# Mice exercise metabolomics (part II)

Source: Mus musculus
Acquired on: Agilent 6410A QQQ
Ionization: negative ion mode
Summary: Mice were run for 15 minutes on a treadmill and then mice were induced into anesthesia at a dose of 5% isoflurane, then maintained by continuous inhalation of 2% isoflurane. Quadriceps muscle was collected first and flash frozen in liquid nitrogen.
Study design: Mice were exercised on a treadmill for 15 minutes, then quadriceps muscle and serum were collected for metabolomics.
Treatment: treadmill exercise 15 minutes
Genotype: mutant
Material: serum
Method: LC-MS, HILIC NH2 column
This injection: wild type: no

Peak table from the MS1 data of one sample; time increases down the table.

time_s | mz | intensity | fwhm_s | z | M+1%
947 | 243.127 | 1.5e3 | 4 | - | -
948 | 263.115 | 1.3e3 | 10 | - | -
948 | 250.981 | 1.1e3 | 18 | - | -
948 | 255.825 | 1.0e3 | 8 | - | -
948 | 339.039 | 9.8e2 | 6 | - | -
948 | 330.081 | 8.6e2 | 14 | - | -
949 | 134.898 | 3.5e3 | 45 | - | -
949 | 399.103 | 2.7e3 | 7 | - | -
949 | 286.914 | 2.6e3 | 43 | - | -
949 | 470.259 | 1.3e3 | 18 | - | -
949 | 136.938 | 1.3e3 | 57 | - | -
949 | 114.929 | 9.8e2 | 27 | - | -
950 | 208.937 | 3.6e3 | 51 | - | -
950 | 201.083 | 2.0e3 | 4 | - | -
950 | 288.978 | 1.1e3 | 5 | - | -
950 | 263.055 | 1.0e3 | 23 | - | -
950 | 444.241 | 8.6e2 | 57 | - | -
951 | 274.055 | 2.0e3 | 22 | - | -
951 | 210.929 | 1.7e3 | 10 | - | -
951 | 261.061 | 1.6e3 | 14 | - | -
951 | 288.911 | 1.2e3 | 15 | - | -
951 | 276.057 | 9.0e2 | 11 | - | -
951 | 202.076 | 8.9e2 | 6 | - | -
951 | 275.107 | 8.9e2 | 6 | - | -
951 | 194.910 | 8.7e2 | 15 | - | -
952 | 253.075 | 1.0e3 | 5 | - | -
952 | 274.107 | 9.6e2 | 5 | - | -
952 | 239.063 | 9.4e2 | 7 | - | -
953 | 205.074 | 1.4e3 | 7 | - | -
953 | 233.084 | 1.0e3 | 6 | - | -
953 | 304.065 | 8.7e2 | 12 | - | -
953 | 199.170 | 8.4e2 | 9 | - | -
954 | 136.895 | 1.4e3 | 49 | - | -
954 | 325.167 | 1.4e3 | 13 | - | -
954 | 193.057 | 8.9e2 | 15 | - | -
955 | 176.048 | 1.7e3 | 23 | - | -
955 | 231.122 | 1.1e3 | 10 | - | -
955 | 256.239 | 1.0e3 | 16 | - | -
956 | 130.053 | 3.1e3 | 7 | - | -
956 | 236.863 | 2.6e3 | 24 | - | -
